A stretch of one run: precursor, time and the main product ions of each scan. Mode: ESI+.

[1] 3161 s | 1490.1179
tall (over 40%): 732.6423; 758.6717. medium (10 to 40%): 746.7004; 772.6747. short (up to 10%): 733.6262; 756.6707; 757.8065; 759.5845; 915.7732; 941.9056; 1431.2885.

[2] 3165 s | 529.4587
tall (over 40%): 511.5270. medium (10 to 40%): 356.4168; 370.4501; 473.5418; 510.5709; 512.3487. short (up to 10%): 177.1251; 283.3430; 319.3918; 347.3117; 384.9409; 403.4580; 413.3371; 427.4984; 469.4907; 471.5211; 487.5287; 513.2886.

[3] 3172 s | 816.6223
tall (over 40%): 631.6539; 675.6110; 757.6038. medium (10 to 40%): 184.0868; 629.6409; 630.6825; 798.8503; 799.7983. short (up to 10%): 476.4139; 603.6385; 632.5545; 633.6055; 676.4266; 718.6210; 731.5271; 756.5928; 758.6532; 773.6687.

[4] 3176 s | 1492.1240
tall (over 40%): 732.7090; 733.6929; 758.7200; 759.7113. medium (10 to 40%): 734.6628; 746.7174; 747.7238; 760.6947; 772.6812; 773.7658. short (up to 10%): 748.6786; 774.7650; 915.9047; 916.7988; 941.8230; 942.7570; 1432.2642; 1433.2979.

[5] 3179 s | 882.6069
tall (over 40%): 627.7098. medium (10 to 40%): 184.0603; 626.6532; 795.7173; 822.6880; 823.7484; 864.5741. short (up to 10%): 603.7797; 625.5556; 628.4681; 629.6244; 765.6958; 781.8713; 796.9856; 797.7064; 824.8457; 838.7294; 865.7026.

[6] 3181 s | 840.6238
tall (over 40%): 655.6929; 699.6605. medium (10 to 40%): 654.7830; 755.6570. short (up to 10%): 309.2913; 653.6678; 780.6742; 781.7041; 782.7625; 822.7557.

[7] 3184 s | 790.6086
tall (over 40%): 605.6853; 649.6371. medium (10 to 40%): 184.0699; 732.6949. short (up to 10%): 603.6785; 604.7318; 650.3615; 772.7205.

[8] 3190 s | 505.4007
tall (over 40%): 487.5321. medium (10 to 40%): 447.4265; 449.5303; 469.5498; 488.4317. short (up to 10%): 281.1708; 283.1769; 365.3282; 379.3765; 417.4681; 429.4855; 431.3907; 445.4753; 459.6634; 463.6624; 473.6996; 496.7633; 497.5564.

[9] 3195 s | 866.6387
tall (over 40%): 184.0733. medium (10 to 40%): 146.9820; 598.4855; 683.3983; 722.4777. short (up to 10%): 204.8901; 233.0677; 242.8452; 267.9811; 307.2603; 441.1316; 445.2658; 540.7039; 597.4850; 607.1437; 774.2049; 781.5316; 794.2665.

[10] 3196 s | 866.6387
tall (over 40%): 681.6919; 781.6897. medium (10 to 40%): 557.5182; 680.7855; 683.5653; 725.6580; 734.7979; 735.7783; 807.1766; 808.5889; 809.6643; 848.7977; 849.6927. short (up to 10%): 184.1012; 635.6358; 782.7301; 806.2618; 850.3304.

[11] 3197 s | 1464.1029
tall (over 40%): 732.6472. medium (10 to 40%): 706.6552; 746.6312; 758.6603. short (up to 10%): 705.6879; 720.7255; 733.3597; 759.7234; 772.7426; 915.6964; 941.7920; 1405.2444.

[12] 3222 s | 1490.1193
tall (over 40%): 732.6497; 758.6747. medium (10 to 40%): 746.7094; 772.6961. short (up to 10%): 759.6376; 915.8291; 941.7297; 1431.3237.

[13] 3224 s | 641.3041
tall (over 40%): 267.2552; 585.4358; 624.2394. medium (10 to 40%): 309.3136; 340.0679; 584.4346; 622.8269. short (up to 10%): 249.3084; 420.3372; 421.3743; 477.4538; 528.2915; 529.3915; 583.4626; 594.6191; 622.0839; 625.0269.

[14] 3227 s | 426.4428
tall (over 40%): 259.2480; 408.4525; 409.4349. short (up to 10%): 169.0463; 296.3611; 301.6804; 327.2787; 328.3444; 342.4002; 353.2190; 356.4135; 366.4059; 367.3818; 384.3799; 391.4333; 394.4343; 402.9968; 415.7760.

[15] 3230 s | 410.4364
tall (over 40%): 382.4589; 392.4131; 393.4505. medium (10 to 40%): 102.1042; 375.3724; 391.3996. short (up to 10%): 95.1310; 123.1173; 280.3253; 282.3042; 283.2688; 300.7349; 334.6942; 350.4179; 364.3447; 374.4619; 383.3611; 401.3924.

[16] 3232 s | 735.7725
tall (over 40%): 184.0733; 368.3890; 369.3920. medium (10 to 40%): 185.0768; 186.0778. short (up to 10%): 187.0809; 387.2909.

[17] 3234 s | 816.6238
tall (over 40%): 631.6537; 675.6298. medium (10 to 40%): 184.0438; 629.6198; 630.6750. short (up to 10%): 633.6973; 676.4467; 718.7572; 756.9131; 757.6534; 758.8014; 773.6417; 798.7185; 799.7180.

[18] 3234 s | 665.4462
tall (over 40%): 184.0732. medium (10 to 40%): 309.2781; 352.3924. short (up to 10%): 109.1013; 132.0798; 203.1736; 246.2766; 384.7091; 387.7157; 496.2761; 497.2745; 533.7837; 634.0704; 648.4392.

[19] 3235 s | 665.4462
tall (over 40%): 608.5180; 609.5815; 647.6807. medium (10 to 40%): 184.0687; 309.2746; 553.4355; 605.5770; 607.6243; 629.7936; 630.7205; 646.7016; 648.6577. short (up to 10%): 371.1528; 589.5815; 591.6231; 604.5776; 628.9777; 633.6542.

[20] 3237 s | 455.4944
tall (over 40%): 114.0914; 337.3651; 395.4073. medium (10 to 40%): 100.0760; 187.1440; 218.1561; 315.1595; 353.3965; 355.3810; 399.1364; 425.4551; 437.4568. short (up to 10%): 90.0319; 91.8865; 101.0600; 143.0145; 324.2291; 331.1859.

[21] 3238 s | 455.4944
tall (over 40%): 395.4572. medium (10 to 40%): 187.0816; 420.5174; 437.4856; 438.5337. short (up to 10%): 167.1939; 201.2500; 203.2169; 218.2368; 245.1984; 323.1824; 325.7893; 369.4272; 398.6743; 399.4006; 402.6722; 409.4203.

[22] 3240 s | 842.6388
tall (over 40%): 657.6509. medium (10 to 40%): 655.6671; 656.8231; 701.6444; 783.5863; 824.7993. short (up to 10%): 184.0387; 311.3582; 478.4711; 557.5666; 658.5590; 659.6699; 730.7686; 744.8373; 755.7770; 782.9495; 784.7163; 826.6941.

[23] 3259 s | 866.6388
tall (over 40%): 681.7493. medium (10 to 40%): 611.6802; 725.7510; 781.7185; 806.8187; 808.7332; 848.8634. short (up to 10%): 311.0638; 478.5124; 479.4821; 480.4467; 610.6450; 683.5587; 749.7209; 807.7479; 831.8116; 834.9020; 849.8893.

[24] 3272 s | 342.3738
tall (over 40%): 296.3138; 325.2902. medium (10 to 40%): 227.2053; 282.3326; 300.3234; 306.3755; 326.1123. short (up to 10%): 95.1281; 101.0948; 154.1187; 169.1653; 185.1192; 257.1198; 268.9565; 272.3407; 285.2826; 322.8367; 326.9991.

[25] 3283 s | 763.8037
tall (over 40%): 184.0732; 382.4041. medium (10 to 40%): 185.0769. short (up to 10%): 120.9664; 164.0087; 186.0776; 388.2935; 578.5208.

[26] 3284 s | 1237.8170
tall (over 40%): 773.5702; 884.6860; 930.0166; 939.7859; 942.8427; 995.7600; 1052.6490; 1085.4585; 1164.8331; 1180.2344. medium (10 to 40%): 284.1108; 361.0485; 777.5370; 930.8511; 940.7804; 997.2906; 1178.0669; 1220.3385.

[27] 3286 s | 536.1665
tall (over 40%): 149.0450; 281.0515; 299.0620; 415.0370. medium (10 to 40%): 167.0556; 221.0845; 223.0637; 344.9767; 359.0290. short (up to 10%): 147.0658; 225.0430; 239.0951; 326.9657; 341.0182; 355.0706; 503.1073.

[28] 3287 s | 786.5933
tall (over 40%): 184.0426. medium (10 to 40%): 185.0358; 743.5547. short (up to 10%): 186.0308; 727.7185.

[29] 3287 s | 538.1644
tall (over 40%): 149.0449; 281.0513; 283.0484; 299.0618; 300.0624; 301.0590; 417.0349. medium (10 to 40%): 151.0416; 167.0555; 221.0842; 223.0648; 282.0516; 343.0162; 346.9743; 361.0264; 415.0364; 416.0370; 505.1052.

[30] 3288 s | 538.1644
tall (over 40%): 521.2193. medium (10 to 40%): 283.1397; 505.2421; 520.3394. short (up to 10%): 281.1256; 282.1253; 504.3391; 521.8684.

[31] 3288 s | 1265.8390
tall (over 40%): 309.3661; 310.3002; 971.1869; 1206.2015; 1220.3806; 1248.1284. medium (10 to 40%): 354.2559; 435.4050; 529.4318; 684.7699; 715.9664; 940.6715; 963.6451; 1054.4331; 1079.0000; 1204.0410; 1207.0330; 1229.4385.

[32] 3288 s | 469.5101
tall (over 40%): 329.1726. medium (10 to 40%): 92.9599; 95.0853; 133.0095; 142.9086; 272.9099; 380.6556; 387.2991; 390.8558.

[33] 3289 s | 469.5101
tall (over 40%): 451.5164; 452.5258. medium (10 to 40%): 329.3868. short (up to 10%): 138.9474; 205.2575; 259.3020; 330.3877; 341.3832; 354.2847; 381.4166; 411.4745; 413.5009; 425.4330; 433.5076; 440.7458; 450.6512; 453.3666; 461.2739.

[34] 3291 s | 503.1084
tall (over 40%): 149.0450; 281.0513; 299.0619; 344.9765; 415.0367. medium (10 to 40%): 167.0555; 221.0843; 239.0951; 326.9655; 341.0179; 359.0287. short (up to 10%): 147.0658.

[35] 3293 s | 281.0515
tall (over 40%): 263.2133. medium (10 to 40%): 168.1555; 206.1763; 207.1335; 221.2283; 239.1662; 245.1723; 262.2424. short (up to 10%): 137.1724; 139.1507; 180.1977; 181.2115; 202.9249; 208.1028; 223.1123; 235.2326; 238.2147; 264.2793.

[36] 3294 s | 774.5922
tall (over 40%): 184.0576. medium (10 to 40%): 185.0362; 390.3035. short (up to 10%): 186.0179; 385.3038; 650.6365; 756.0942; 756.7029.

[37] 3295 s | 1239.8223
tall (over 40%): 1081.7828; 1222.1741. medium (10 to 40%): 487.6868; 733.6790; 771.8192; 804.5999; 808.8048; 825.7909; 840.0416; 863.7931; 932.9841; 983.4929; 984.1251; 1025.9937; 1070.0924; 1179.1537; 1194.0115; 1208.0255.

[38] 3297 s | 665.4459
tall (over 40%): 609.5839; 647.6289. medium (10 to 40%): 605.1878; 607.6244; 608.4659; 629.8716; 630.7387; 646.7383; 648.7274. short (up to 10%): 184.1344; 227.1749; 228.2608; 347.3282; 401.3943; 409.3015; 423.4709; 443.4567; 632.9808.

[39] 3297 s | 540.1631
tall (over 40%): 149.0449; 283.0483; 301.0590; 303.0565; 419.0329. medium (10 to 40%): 151.0415; 167.0554; 281.0510; 282.0509; 284.0490; 285.0453; 299.0617; 300.0627; 302.0594; 346.9747; 348.9720; 417.0343; 418.0342.

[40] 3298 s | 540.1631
tall (over 40%): 523.1879. medium (10 to 40%): 283.1157; 507.2018. short (up to 10%): 281.0941; 282.1110; 284.1285; 285.1281; 506.3405; 522.0544; 523.8393.

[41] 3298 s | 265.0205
tall (over 40%): 265.0199. short (up to 10%): 248.9875; 249.9967; 254.9627.

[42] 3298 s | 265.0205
tall (over 40%): 133.1655; 247.2261. medium (10 to 40%): 206.1548. short (up to 10%): 109.1313; 137.1454; 151.1782; 163.1283; 169.1566; 179.2252; 180.1542; 191.1903; 203.1919; 207.1580; 209.2591; 219.2092; 246.2498; 248.1836; 254.9648.

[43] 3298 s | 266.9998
tall (over 40%): 119.0954; 169.0863; 172.2104; 207.1828; 224.9788; 248.0838; 250.2707; 255.7251.

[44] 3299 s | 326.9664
tall (over 40%): 326.9653. short (up to 10%): 98.9845; 153.0702; 215.0703; 229.1014; 233.0366; 251.0473; 296.9151; 311.9402.

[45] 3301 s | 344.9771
tall (over 40%): 92.1242; 98.0710; 151.1732; 227.0110; 239.1489; 249.0320; 316.8885; 344.9745.

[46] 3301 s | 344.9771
tall (over 40%): 327.3549. medium (10 to 40%): 283.2753; 328.2533. short (up to 10%): 197.7853; 201.1930; 203.1994; 217.1513; 223.1499; 251.1965; 263.2896; 271.3084; 272.1591; 285.2999; 286.2419; 287.1841; 289.1608; 290.1397; 296.3487.

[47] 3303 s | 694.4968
tall (over 40%): 184.0668; 570.6461. medium (10 to 40%): 185.0304; 607.5554; 637.5655; 638.5625; 676.7078. short (up to 10%): 186.0932; 548.7788; 579.7045; 582.5802; 618.6586; 634.7010; 636.7050; 658.7823; 662.7734; 675.7435; 677.6602.

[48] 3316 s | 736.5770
tall (over 40%): 184.0734. medium (10 to 40%): 185.0770; 186.0777. short (up to 10%): 124.9999.

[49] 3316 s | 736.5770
tall (over 40%): 184.0742. medium (10 to 40%): 185.0232; 186.0410. short (up to 10%): 378.2737; 718.6812.

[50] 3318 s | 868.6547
tall (over 40%): 307.2806; 627.7205; 683.7577; 727.7183; 850.8951. medium (10 to 40%): 612.5586; 613.6853; 682.7400; 737.7881; 808.8656; 809.8333; 810.7408; 851.7899. short (up to 10%): 726.3986; 736.8701; 768.6873; 783.8208; 835.8727.

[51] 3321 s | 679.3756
tall (over 40%): 323.3302; 623.4631; 662.4564. medium (10 to 40%): 305.3022; 322.0427; 567.3679; 661.7607. short (up to 10%): 511.3248; 660.1906; 660.9630.

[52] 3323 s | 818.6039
tall (over 40%): 184.0703; 677.6597. medium (10 to 40%): 759.6575. short (up to 10%): 552.3008; 633.7551; 635.6918; 638.8268; 800.9700.

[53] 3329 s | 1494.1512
tall (over 40%): 734.6824; 760.6938. medium (10 to 40%): 748.7299; 774.7064. short (up to 10%): 735.6798; 759.8732; 761.6370; 917.7065; 943.7738; 1435.2897.

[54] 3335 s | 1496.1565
tall (over 40%): 734.7271; 735.7079; 760.7595; 761.7079. medium (10 to 40%): 736.6877; 748.6805; 749.7092; 762.6970; 774.7513; 775.7334. short (up to 10%): 750.7275; 776.7269; 917.7826; 918.7919; 943.7987; 944.8027; 1436.3174; 1437.2953.

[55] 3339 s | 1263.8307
tall (over 40%): 971.8785; 972.8785. medium (10 to 40%): 955.1415; 1245.9766. short (up to 10%): 243.1849; 398.4574; 430.2019; 613.8196; 629.4432; 730.7381; 741.8732; 867.6268; 875.9633; 923.8279; 933.0276; 962.9999; 992.1483; 1234.0039.

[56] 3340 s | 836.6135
tall (over 40%): 184.0579. medium (10 to 40%): 184.9650; 651.6445. short (up to 10%): 761.8230; 777.7419.

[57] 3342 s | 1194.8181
tall (over 40%): 675.5345; 729.3131; 731.5166; 785.4624; 840.8192; 841.5265; 897.3967. medium (10 to 40%): 563.3447; 619.3887; 784.7770; 787.6240; 843.7146; 899.6853; 953.4495. short (up to 10%): 728.0435; 839.1898; 895.8824; 898.1979.

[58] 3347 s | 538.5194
tall (over 40%): 149.0448; 281.0511; 283.0484; 299.0616; 301.0588; 417.0347. medium (10 to 40%): 151.0413; 167.0554; 221.0838; 223.0646; 264.2686; 282.0516; 282.2795; 300.0628; 346.9749; 361.0264; 415.0374; 416.0361.

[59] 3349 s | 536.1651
tall (over 40%): 149.0449; 281.0513; 299.0619. medium (10 to 40%): 167.0555; 221.0843; 225.0429; 344.9764; 359.0288; 415.0366. short (up to 10%): 147.0656; 223.0635; 239.0948; 283.0301; 326.9657; 341.0179; 355.0697.

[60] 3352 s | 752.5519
tall (over 40%): 364.3229; 365.3181; 366.3179; 388.3448; 390.3246; 391.3321; 392.3301; 734.6711. medium (10 to 40%): 361.3053; 362.3173; 363.3561; 387.3506; 389.3548; 611.6049. short (up to 10%): 393.2277; 693.5659; 709.5978; 733.7043.

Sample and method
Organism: Homo sapiens
Mass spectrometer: LTQ Orbitrap Velos
Treatment: mock infection (control)
Method: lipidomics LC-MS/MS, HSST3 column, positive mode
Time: 12 h
Material: primary lung fibroblasts
Study: Primary human fibroblasts Lipidome response to an icMERS coronavirus (GNPS)
Keywords: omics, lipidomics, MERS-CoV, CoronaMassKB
